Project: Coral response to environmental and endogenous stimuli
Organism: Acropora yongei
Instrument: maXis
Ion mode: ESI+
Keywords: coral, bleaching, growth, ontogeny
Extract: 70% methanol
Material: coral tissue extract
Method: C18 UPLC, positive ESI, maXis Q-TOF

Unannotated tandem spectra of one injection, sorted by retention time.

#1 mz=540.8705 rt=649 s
# m/e,Relative
106.951,124
107.968,138
124.083,138
129.989,274
130.991,127
135.002,226
158.965,200
165.084,154
175.152,120
182.892,104
189.088,117
197.964,104
200.952,999
205.057,122
226.950,113
239.821,78
240.960,143
243.943,104
265.952,145
278.224,127
279.031,81
295.152,163
336.941,74
338.954,78
347.096,87
367.151,90
391.324,83
456.326,110

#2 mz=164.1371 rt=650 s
# m/e,Relative
78.927,48
94.078,94
117.062,76
118.059,53
120.081,342
121.085,166
122.088,95
123.098,107
134.095,757
135.104,999
136.106,178
137.110,118
147.086,160
148.109,155
149.120,218
150.119,90
151.115,66

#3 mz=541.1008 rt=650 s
# m/e,Relative
129.987,205
133.980,157
135.000,154
150.124,169
156.987,151
158.961,148
197.973,136
198.986,245
200.951,999
201.003,187
201.947,154
203.000,133
216.924,172
226.947,480
265.963,142
311.947,145
336.931,193
347.249,145
362.935,115
365.206,127
397.237,121
406.191,136
446.900,118
473.400,130
509.272,163
510.197,118
537.595,121
539.345,121

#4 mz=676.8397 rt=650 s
# m/e,Relative
158.961,180
200.950,350
226.950,542
242.924,154
265.962,249
268.962,170
270.975,224
294.941,221
336.924,772
362.919,290
376.318,236
380.915,170
401.947,161
404.913,999
419.295,148
431.918,151
447.907,170
449.905,170
472.903,277
473.894,271
474.941,161
497.400,211
498.877,195
515.913,214
540.880,274
590.537,154
608.857,158
673.599,170

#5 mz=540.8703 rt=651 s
# m/e,Relative
129.986,147
130.986,141
132.963,112
132.984,124
133.135,98
136.858,92
158.959,213
197.976,366
200.950,999
202.963,138
205.047,147
217.989,124
219.207,179
221.082,115
226.951,230
227.953,107
243.941,127
244.838,89
265.963,242
268.998,112
309.166,121
336.943,95
473.235,124
475.363,107
475.402,138
493.333,138
500.876,141
529.361,104

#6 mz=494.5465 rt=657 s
# m/e,Relative
140.958,285
158.963,999
216.915,245
218.922,257
226.950,245
227.956,257
228.961,251
242.262,365
270.325,234
279.192,200
301.070,171
351.176,200
353.122,228
357.150,228
359.146,228
365.153,148
403.221,234
426.235,268
439.276,240
490.681,154
490.923,166
491.695,177
492.190,280
492.243,285
492.442,148
492.888,188

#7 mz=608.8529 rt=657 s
# m/e,Relative
111.121,145
129.983,258
158.960,208
185.026,154
197.971,154
198.991,139
200.953,622
226.950,560
242.928,169
265.961,341
268.953,196
294.951,350
336.926,999
338.928,219
355.148,208
362.924,151
372.149,133
374.229,148
401.934,288
404.916,581
430.914,219
442.385,142
446.877,157
447.907,136
469.921,151
473.907,133
498.919,172
605.513,136

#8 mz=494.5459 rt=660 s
# m/e,Relative
156.980,288
158.965,999
184.894,567
218.922,505
226.955,628
244.935,381
250.155,453
271.315,515
289.901,422
297.071,371
325.222,247
343.186,371
352.898,453
357.142,463
363.163,474
427.231,381
445.745,360
449.235,422
463.276,412
476.302,350

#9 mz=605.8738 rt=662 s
# m/e,Relative
129.987,341
155.111,130
158.965,130
166.093,155
175.953,195
184.078,157
200.953,999
226.954,631
239.993,195
265.146,136
265.962,488
266.967,141
319.271,149
333.959,133
336.934,261
391.324,146
397.216,186
433.326,123
437.183,144
446.912,139
489.380,128
498.896,141
521.306,141
525.271,192
546.439,136
599.937,152
602.406,130
603.491,205

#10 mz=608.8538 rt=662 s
# m/e,Relative
107.964,97
158.961,154
158.984,107
197.980,116
200.950,598
226.956,259
250.962,173
265.962,354
268.936,97
268.956,104
270.975,107
271.263,133
336.930,999
339.679,97
347.106,109
350.261,123
362.914,157
404.918,432
405.913,95
430.907,116
434.902,142
466.461,95
472.900,216
569.453,104
587.479,166
604.992,109
606.342,123
606.506,100

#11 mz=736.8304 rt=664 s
# m/e,Relative
135.109,214
157.119,139
158.961,347
216.921,135
226.950,999
242.921,202
243.029,151
265.952,151
289.132,132
294.942,142
362.930,684
379.914,170
401.931,132
430.909,570
432.918,135
437.185,214
447.880,151
485.357,145
488.875,167
498.898,315
506.348,180
531.847,154
535.374,154
540.886,170
562.504,139
634.874,255
702.859,520
734.545,145

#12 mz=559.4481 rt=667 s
# m/e,Relative
90.981,277
121.103,215
158.965,999
200.951,196
207.113,325
216.923,406
226.950,578
227.956,196
298.902,153
336.918,311
357.154,206
358.152,301
358.302,225
362.921,186
384.205,167
414.080,220
419.871,287
436.894,225
485.042,158
489.210,158
539.337,253
543.519,196
544.479,153
553.409,162
556.437,272
557.330,196
557.450,545
557.457,368

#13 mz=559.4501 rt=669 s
# m/e,Relative
129.998,229
140.955,223
158.964,588
172.978,259
184.919,200
200.950,317
216.925,999
217.950,264
218.047,253
218.921,212
226.951,411
230.927,217
231.926,217
287.968,264
335.241,212
353.091,212
357.160,312
358.162,235
362.931,188
407.138,176
420.322,276
436.876,294
493.294,270
522.279,247
553.525,153
557.357,241
557.394,170
557.450,541

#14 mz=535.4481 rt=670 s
# m/e,Relative
115.071,282
121.098,146
129.991,161
135.008,240
158.965,402
159.974,180
179.104,158
197.971,177
198.959,229
226.949,999
227.955,188
230.924,192
231.175,161
249.222,180
252.029,150
264.266,150
265.983,150
267.195,173
277.213,192
294.937,169
295.225,203
313.058,207
340.146,158
362.919,225
395.912,244
430.345,214
494.342,244
532.435,199

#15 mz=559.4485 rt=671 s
# m/e,Relative
123.050,283
158.965,674
172.115,350
190.085,366
200.949,999
202.987,383
208.951,358
213.158,424
216.922,466
218.923,308
220.091,291
226.954,799
239.962,258
251.242,383
252.914,241
277.195,424
326.901,300
331.871,316
359.050,375
362.910,300
393.298,275
421.934,275
423.882,391
447.370,466
511.748,308
517.391,391
519.257,316
557.460,258

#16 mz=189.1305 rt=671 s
# m/e,Relative
134.097,999
135.100,289
148.109,213
149.119,668
159.092,141
174.109,198
174.985,101

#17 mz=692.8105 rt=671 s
# m/e,Relative
135.005,115
176.016,94
200.955,168
218.920,216
226.949,999
270.981,107
294.936,235
316.921,96
336.932,339
352.900,130
362.920,103
366.906,111
389.165,92
413.259,98
420.896,92
438.186,105
472.907,111
474.945,92
476.895,96
502.877,155
559.466,203
560.491,174
581.310,96
600.535,94
628.512,92
689.522,98
690.562,199
690.620,119

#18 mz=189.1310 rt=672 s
# m/e,Relative
122.959,145
134.096,999
135.100,148
145.082,127
146.094,89
148.110,303
149.120,418
150.115,79
150.137,130
160.114,176
162.118,110
173.100,74
173.121,84
173.986,148
174.091,133
174.134,138
175.125,97
176.072,138

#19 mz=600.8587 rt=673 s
# m/e,Relative
158.964,247
175.963,101
190.920,101
200.951,111
218.132,182
226.952,999
227.955,129
265.963,154
294.934,151
328.905,141
361.157,134
362.930,255
386.954,116
394.882,139
397.041,166
430.352,101
430.917,636
465.881,111
466.100,98
499.903,172
500.452,131
500.911,124
527.329,98
533.476,174
534.471,144
535.471,108
566.889,220
598.433,124

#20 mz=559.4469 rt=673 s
# m/e,Relative
129.990,256
158.967,671
216.926,999
218.920,767
226.953,959
227.954,336
244.929,400
247.101,416
267.060,240
294.935,375
298.909,264
340.889,200
366.905,312
378.907,216
431.359,224
434.896,200
460.389,216
517.032,272
520.250,312
532.252,176
539.360,472
553.924,288
554.538,240
554.594,439
556.437,320
557.447,503
557.527,463

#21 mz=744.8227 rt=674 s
# m/e,Relative
158.963,280
200.950,149
226.948,999
242.919,209
265.964,253
268.966,149
336.926,468
338.933,170
339.047,194
362.930,236
393.290,164
404.912,304
405.929,191
419.251,173
430.912,212
469.920,233
472.900,286
495.552,167
498.902,152
537.917,206
540.878,250
579.904,185
608.865,158
609.458,179
647.916,179
651.736,158
676.856,188
734.515,155

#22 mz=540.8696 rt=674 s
# m/e,Relative
129.989,275
135.006,189
149.126,127
158.964,281
159.963,158
197.977,167
200.951,999
201.905,121
201.950,136
226.955,368
264.274,121
265.954,127
267.281,179
268.924,102
268.953,93
283.281,152
299.305,148
301.070,176
339.164,121
378.159,77
408.237,133
437.822,74
438.526,118
484.271,96
490.483,96
537.457,99
538.602,139
539.337,152

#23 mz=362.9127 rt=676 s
# m/e,Relative
90.985,308
158.977,999
176.994,158
184.231,179
226.965,718
228.055,132
228.972,173
230.080,360
232.080,173
234.989,126
240.074,167
240.834,53
240.918,79
242.073,428
295.121,129
302.189,108
303.904,59
317.246,91
361.229,94
361.294,126

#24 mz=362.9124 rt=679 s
# m/e,Relative
65.076,347
69.922,209
90.979,212
149.119,205
158.966,999
159.969,123
179.063,164
191.025,123
191.080,160
193.022,153
226.952,503
227.957,168
228.051,168
230.058,291
232.058,190
233.061,183
240.053,179

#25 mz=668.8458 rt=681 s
# m/e,Relative
158.961,263
226.949,999
265.959,222
277.133,173
294.930,274
295.936,176
297.029,191
313.269,147
325.052,176
329.231,150
336.956,139
354.896,127
362.928,320
364.931,139
378.889,167
396.903,167
397.041,133
430.909,179
431.915,245
464.825,162
464.877,130
498.891,165
499.905,147
506.965,153
560.908,133
566.883,248
599.536,141
647.741,196

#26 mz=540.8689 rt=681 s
# m/e,Relative
129.987,298
131.989,144
132.986,174
134.999,178
158.958,164
170.961,161
197.969,298
200.950,999
201.952,137
202.935,188
217.933,134
226.946,399
239.021,161
242.920,148
265.957,258
266.955,148
270.275,161
270.969,164
297.241,141
311.293,191
337.929,141
339.247,141
340.083,194
362.927,164
474.339,144
475.415,231
498.265,164
539.325,238

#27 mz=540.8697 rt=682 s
# m/e,Relative
129.989,232
134.999,171
158.962,287
197.975,151
200.950,999
201.953,292
202.002,145
226.950,524
227.949,148
239.069,139
242.913,307
261.210,162
265.961,402
269.006,133
271.975,145
310.920,110
336.831,119
336.925,619
346.161,139
377.186,197
393.278,127
437.182,165
515.879,107
521.495,107
538.206,194
538.436,127
539.300,156
539.337,148

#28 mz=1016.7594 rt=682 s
# m/e,Relative
226.950,999
227.950,266
309.199,225
331.146,183
362.917,433
363.946,283
397.350,191
430.902,237
574.320,221
605.895,187
608.861,258
674.913,179
675.906,225
676.859,187
741.871,275
744.844,337
771.251,208
812.838,325
818.837,196
838.856,216
858.312,204
877.754,204
877.829,312
878.846,191
879.365,229
880.818,241
981.318,208
1013.459,183

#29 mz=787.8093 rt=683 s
# m/e,Relative
158.962,193
173.080,162
184.069,116
200.951,278
226.947,999
242.926,116
243.944,149
287.083,162
307.955,116
310.906,201
310.934,113
336.927,152
362.918,240
378.903,142
379.914,435
404.899,160
447.910,324
448.915,113
459.378,139
498.889,263
498.934,118
536.881,136
585.399,121
595.841,129
626.820,134
674.882,124
709.355,155
785.688,116

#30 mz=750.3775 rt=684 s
# m/e,Relative
158.968,90
175.032,63
184.069,74
191.026,86
226.948,157
250.104,61
265.968,61
270.970,58
278.182,63
332.976,54
362.936,65
393.189,61
406.978,69
430.926,70
437.314,58
482.847,76
672.856,59
675.470,63
685.521,54
709.379,999
709.543,70
710.071,58
710.378,340
711.381,522
712.384,236
713.376,62
747.542,79
748.546,79

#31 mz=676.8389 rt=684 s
# m/e,Relative
129.988,161
200.954,250
226.947,324
265.147,187
265.960,299
266.715,166
268.939,158
270.979,212
279.126,149
310.926,141
333.944,164
336.925,999
362.933,227
403.952,166
404.911,253
406.944,169
431.353,181
447.897,141
448.876,144
469.912,347
470.924,181
472.905,603
493.121,149
514.870,164
515.891,279
583.865,166
651.844,152
673.888,152

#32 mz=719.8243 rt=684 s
# m/e,Relative
129.985,133
200.947,104
226.949,999
227.960,154
242.924,230
243.937,145
295.957,100
309.975,104
310.927,112
311.931,173
335.217,121
362.921,130
366.904,102
379.928,218
394.888,112
401.923,133
424.245,104
430.918,116
446.900,140
446.930,116
447.912,100
462.889,104
495.179,104
502.879,145
529.371,100
540.904,102
673.403,114
717.556,114

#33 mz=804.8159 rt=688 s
# m/e,Relative
158.975,321
226.950,999
227.946,166
243.933,194
294.933,245
336.928,156
362.923,519
363.928,308
394.871,228
430.914,277
431.327,200
446.878,169
468.001,156
488.900,225
498.896,194
535.417,187
537.902,166
566.881,270
578.401,162
599.970,152
619.444,162
628.846,180
634.888,204
640.860,152
663.860,187
666.827,152
677.404,169
702.880,159

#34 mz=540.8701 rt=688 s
# m/e,Relative
123.042,113
129.988,216
135.001,251
158.962,263
197.976,259
200.952,999
201.949,113
203.210,98
209.070,110
221.985,192
226.950,122
230.931,141
236.174,91
243.062,96
265.964,151
268.939,105
269.942,177
293.176,122
294.923,105
359.194,93
362.911,129
404.924,113
430.910,146
432.221,103
449.364,110
451.256,172
483.349,113
538.446,160

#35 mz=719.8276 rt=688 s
# m/e,Relative
158.963,142
174.931,147
175.029,186
204.042,131
226.952,999
242.925,231
243.939,381
265.962,303
294.931,250
309.025,150
311.026,145
312.034,161
362.928,270
378.888,139
379.921,139
401.942,217
431.931,164
446.912,153
469.932,161
469.988,170
472.899,323
498.894,198
505.371,173
515.284,175
605.897,145
607.368,145
608.875,147
653.563,153

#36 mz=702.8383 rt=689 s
# m/e,Relative
158.963,141
226.950,999
227.953,67
228.957,32
294.938,132
362.926,172
363.927,35
430.907,126
498.897,41

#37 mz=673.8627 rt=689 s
# m/e,Relative
129.984,126
158.966,506
200.953,736
226.949,999
230.934,148
265.960,698
310.918,238
312.935,170
336.924,386
352.904,131
362.934,235
401.934,164
402.972,148
404.907,126
404.940,140
430.924,172
445.911,161
446.881,159
447.918,150
465.208,189
476.900,181
477.383,131
517.043,137
547.467,126
627.478,156
638.872,134
647.883,159
671.420,131

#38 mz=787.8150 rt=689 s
# m/e,Relative
106.950,181
127.120,178
129.988,138
158.964,377
175.960,135
197.970,202
200.958,138
226.952,999
265.961,141
265.987,165
279.162,242
294.941,175
311.918,153
336.922,264
362.924,313
363.932,147
379.913,273
419.315,215
430.906,193
431.357,153
447.900,264
469.917,153
498.874,144
498.905,202
515.896,172
544.877,147
589.337,165
727.517,172

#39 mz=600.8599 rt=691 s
# m/e,Relative
90.979,82
144.930,86
158.967,280
191.928,91
200.956,93
226.952,999
227.951,115
265.962,99
294.936,321
298.937,113
311.927,90
338.234,77
362.924,457
367.153,100
394.881,90
395.186,77
430.917,195
431.903,77
433.917,79
465.210,91
471.878,93
498.896,170
499.916,93
502.889,82
515.070,91
533.449,133
566.882,99
567.885,90

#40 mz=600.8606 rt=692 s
# m/e,Relative
158.964,239
159.964,102
226.951,999
243.940,126
269.993,102
277.192,102
294.946,87
296.942,98
298.914,85
326.887,91
332.916,111
335.179,115
352.915,98
355.041,132
362.928,269
365.140,87
396.882,141
399.185,93
400.124,124
401.937,89
404.910,111
405.336,89
430.921,298
432.924,89
463.162,98
496.316,102
498.905,211
566.881,96

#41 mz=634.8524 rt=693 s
# m/e,Relative
158.980,159
226.974,999
227.980,81
228.983,33
294.971,74
362.965,103
430.956,43

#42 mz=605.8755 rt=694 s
# m/e,Relative
130.000,160
131.004,103
149.981,80
158.978,234
164.002,131
200.972,999
226.971,533
230.961,74
240.081,88
262.273,113
265.185,78
265.990,263
266.983,88
298.950,96
311.965,88
317.243,74
333.977,94
336.886,92
336.958,109
355.005,96
377.985,74
443.968,100
445.400,113
515.470,82
532.508,82
540.442,80
586.475,98
603.647,103

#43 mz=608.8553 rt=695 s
# m/e,Relative
130.001,120
158.977,120
200.970,574
226.975,454
242.976,204
265.987,306
266.989,125
271.002,196
277.208,112
283.138,122
310.953,138
336.959,999
338.954,112
339.001,166
340.177,115
362.951,130
363.252,117
389.005,122
401.979,112
402.982,110
404.952,247
405.058,125
430.961,150
447.947,171
514.928,150
562.409,148
606.488,135
606.585,168

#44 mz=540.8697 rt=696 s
# m/e,Relative
107.967,139
129.987,226
132.989,139
135.000,141
135.023,126
158.964,124
161.019,131
174.937,146
189.141,109
197.973,161
200.950,999
200.981,102
201.952,131
202.952,102
226.950,171
235.124,149
237.111,141
242.926,94
252.982,109
269.080,151
270.973,124
271.052,124
283.113,154
294.999,99
307.157,156
522.511,92
537.816,112
539.328,126

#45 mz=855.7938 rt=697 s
# m/e,Relative
161.022,212
226.950,999
226.980,201
227.953,160
230.013,180
242.925,166
244.978,170
270.983,173
281.929,222
294.930,368
295.936,160
336.927,316
362.933,337
376.816,205
378.904,333
379.906,187
420.873,180
430.909,527
446.906,246
498.897,298
515.907,347
566.897,163
581.182,177
602.865,187
607.526,208
702.850,198
746.836,173
853.602,253

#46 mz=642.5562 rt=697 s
# m/e,Relative
129.984,307
158.961,432
216.929,186
226.950,999
235.160,186
242.923,223
265.964,377
283.266,223
291.267,195
301.190,223
304.969,242
305.982,246
319.243,260
336.919,256
379.893,251
414.332,228
419.319,214
419.359,191
430.910,242
439.133,204
447.909,204
541.430,204
557.496,256
575.487,330
583.116,209
595.474,191
601.463,246
610.196,228

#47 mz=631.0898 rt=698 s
# m/e,Relative
158.962,430
161.085,56
226.950,999
226.999,103
227.995,77
249.157,54
264.120,62
293.135,62
293.223,79
294.939,233
298.932,69
352.901,79
362.919,291
363.924,72
420.886,69
422.863,57
430.913,92
431.906,50
493.160,58
532.447,59
561.486,56
567.114,56
569.505,57
587.006,63
593.907,74
628.616,53
629.338,53
629.535,56

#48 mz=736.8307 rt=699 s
# m/e,Relative
158.959,173
216.924,74
226.949,999
227.956,75
228.964,100
270.977,85
294.943,98
311.926,128
362.930,663
365.305,104
394.296,77
421.258,74
427.226,98
430.908,194
432.930,115
446.888,79
447.907,102
479.365,92
489.901,124
530.994,81
540.881,141
566.887,177
567.908,162
598.851,115
600.504,107
620.869,102
634.870,183
702.850,87

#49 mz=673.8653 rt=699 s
# m/e,Relative
129.987,115
158.966,186
197.979,97
200.949,999
226.952,537
235.161,108
241.103,122
265.964,526
268.933,155
294.938,117
302.218,95
336.930,334
362.928,97
363.941,117
404.913,97
419.353,104
446.905,104
447.911,119
466.872,139
501.479,130
517.434,110
551.448,110
552.491,122
582.888,97
603.477,97
603.526,126
605.523,102
671.578,108

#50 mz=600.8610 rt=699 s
# m/e,Relative
158.963,370
200.949,110
226.950,999
227.956,100
242.930,112
247.182,80
294.936,150
336.933,82
362.927,440
363.941,116
364.913,98
394.889,120
396.920,94
430.913,266
431.362,84
437.859,82
465.218,88
474.943,98
498.908,248
515.437,130
537.960,90
556.451,90
560.048,82
561.037,92
566.877,100
570.865,100
581.558,90
599.266,96

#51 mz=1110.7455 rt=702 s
# m/e,Relative
226.949,999
294.938,196
362.925,186
395.886,165
429.224,162
430.916,355
431.912,152
432.922,169
473.902,165
487.148,200
498.906,217
566.885,568
566.930,169
567.880,145
568.914,165
634.873,376
635.884,152
702.861,713
770.853,379
805.894,165
820.581,155
835.799,165
838.823,513
885.603,148
906.837,152
907.478,200
985.526,176
1058.813,141
